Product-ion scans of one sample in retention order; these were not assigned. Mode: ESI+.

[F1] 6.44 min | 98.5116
msms = [(96.0092, 100), (87.0044, 86), (95.0085, 9), (97.0107, 7), (77.9972, 7)]

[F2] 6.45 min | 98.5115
msms = [(96.0089, 100), (87.0048, 64), (95.0116, 16), (97.0102, 10), (90.9471, 9), (86.0051, 3), (95.9273, 3)]

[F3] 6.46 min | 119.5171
msms = [(117.0133, 100), (96.0100, 53), (108.0083, 45), (90.9444, 31), (113.9670, 29), (116.0025, 23), (112.9737, 22), (97.9531, 21), (106.0191, 21), (118.0093, 20), (111.9653, 19), (107.0229, 18), (116.9705, 13), (97.0287, 12)]

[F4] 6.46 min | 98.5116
msms = [(87.0042, 100), (96.0088, 94), (97.0090, 30), (95.0137, 10), (90.9479, 7), (77.9961, 4)]

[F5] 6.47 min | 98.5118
msms = [(87.0036, 100), (96.0088, 83), (97.0091, 9), (95.0126, 9), (90.9478, 6), (96.0636, 6), (88.0035, 5), (90.0081, 5), (92.0766, 3)]

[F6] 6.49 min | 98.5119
msms = [(87.0042, 100), (96.0090, 88), (97.0088, 33), (86.0059, 11), (88.0050, 9), (87.0843, 8), (77.9980, 5), (90.9332, 4)]

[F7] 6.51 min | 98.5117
msms = [(96.0094, 100), (87.0036, 81), (97.0100, 13), (86.0045, 9), (90.9465, 7), (90.0994, 6), (88.9497, 5), (92.9177, 4), (87.0492, 4)]

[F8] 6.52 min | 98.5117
msms = [(87.0039, 100), (96.0091, 46), (77.9986, 11), (97.0103, 8), (88.0732, 5), (89.0067, 3)]

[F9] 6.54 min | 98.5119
msms = [(87.0036, 100), (96.0092, 94), (97.0083, 25), (86.0061, 14), (90.9501, 11), (95.0094, 6), (89.1225, 5), (77.9997, 4)]

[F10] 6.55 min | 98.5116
msms = [(96.0092, 100), (87.0038, 76), (97.0088, 10), (95.0107, 8), (78.0025, 7), (96.0565, 5), (88.9692, 5), (90.9471, 4), (82.9960, 4)]

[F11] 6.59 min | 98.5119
msms = [(96.0098, 100), (87.0039, 97), (97.0102, 23), (78.0013, 6), (90.9454, 5), (91.0333, 4), (88.0046, 4), (89.9392, 4)]

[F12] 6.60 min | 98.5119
msms = [(87.0034, 100), (96.0097, 56), (97.0090, 15), (95.0122, 14), (90.9455, 8), (77.9977, 8), (86.0053, 4), (89.9396, 3)]

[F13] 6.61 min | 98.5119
msms = [(87.0041, 100), (96.0097, 68), (90.9450, 10), (97.0103, 5), (77.9993, 5)]

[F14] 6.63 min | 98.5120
msms = [(96.0094, 100), (87.0046, 81), (88.0065, 9), (97.0074, 8), (86.0095, 6), (91.9547, 3), (95.0137, 3), (77.9985, 3)]

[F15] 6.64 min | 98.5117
msms = [(96.0089, 100), (87.0038, 82), (97.0082, 17), (88.0036, 11), (77.9999, 8), (90.9483, 7), (87.0600, 6), (92.9476, 6), (95.0116, 6), (86.0059, 5), (96.1173, 3)]

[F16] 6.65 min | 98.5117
msms = [(96.0083, 100), (87.0044, 70), (97.0101, 15), (95.0105, 15), (86.0070, 12), (90.9459, 9), (88.9597, 8), (85.9944, 6), (89.9658, 6)]

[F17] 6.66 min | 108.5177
msms = [(96.0093, 100), (87.0036, 70), (105.0143, 14), (95.0113, 12), (86.0055, 10), (99.9485, 5), (90.9495, 5), (106.0132, 4), (104.0170, 4), (77.9992, 3), (90.9051, 3), (82.9957, 3)]

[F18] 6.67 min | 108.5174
msms = [(87.0042, 100), (96.0095, 73), (95.0104, 27), (86.0067, 16), (105.0147, 13), (98.0151, 7), (77.9985, 5)]

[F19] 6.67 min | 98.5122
msms = [(96.0087, 100), (87.0036, 80), (97.0105, 20), (86.0089, 6), (83.0134, 5), (95.0081, 4), (90.9485, 3)]

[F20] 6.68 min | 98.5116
msms = [(96.0090, 100), (87.0038, 90), (97.0097, 27), (95.8718, 11), (89.9624, 10), (90.9380, 10), (77.9983, 7), (91.9876, 7), (86.0026, 7), (95.0134, 7), (88.0044, 6)]

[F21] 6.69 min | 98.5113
msms = [(87.0034, 100), (96.0080, 97), (96.0777, 5), (97.0081, 4)]

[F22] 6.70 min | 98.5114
msms = [(87.0037, 100), (96.0085, 75), (97.0059, 11), (88.0035, 5), (87.1023, 4), (90.9447, 4)]

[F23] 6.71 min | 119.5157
msms = [(113.9621, 100), (117.0100, 79), (111.9694, 39), (89.9619, 34), (94.0105, 29), (105.0118, 28), (88.9526, 26), (84.9392, 24), (85.0054, 21), (108.0112, 21), (97.0261, 19), (97.9471, 19), (114.9636, 17), (96.0056, 15)]

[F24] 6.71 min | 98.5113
msms = [(96.0088, 100), (87.0037, 99), (77.9998, 13), (97.0075, 13), (88.0032, 9), (90.9470, 6), (83.0906, 5), (79.0000, 5)]

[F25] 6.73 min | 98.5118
msms = [(96.0095, 100), (87.0040, 71), (97.0095, 8), (77.9991, 8), (95.0108, 5), (88.0047, 4)]

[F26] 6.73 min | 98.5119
msms = [(96.0092, 100), (87.0042, 100), (97.0089, 12), (95.0113, 12), (90.9470, 5)]

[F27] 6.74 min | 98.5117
msms = [(87.0033, 100), (96.0091, 92), (90.9488, 13), (88.0016, 7), (95.0123, 5), (82.9975, 4), (96.9759, 4), (92.9516, 4)]

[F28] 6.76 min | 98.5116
msms = [(96.0091, 100), (87.0043, 87), (97.0094, 16), (88.0072, 10), (86.9413, 5)]

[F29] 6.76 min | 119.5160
msms = [(117.0137, 100), (96.0068, 39), (88.0223, 24), (114.9552, 23), (116.0020, 22), (115.9544, 18), (86.9777, 13), (89.9575, 9)]

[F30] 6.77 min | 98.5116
msms = [(96.0091, 100), (87.0038, 82), (86.0065, 19), (88.0037, 8), (97.0090, 7), (77.9997, 6), (88.9522, 5), (79.0987, 4), (90.9441, 3)]

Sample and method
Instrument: maXis
Method: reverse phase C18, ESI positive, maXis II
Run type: blank
Title: twin study
Repository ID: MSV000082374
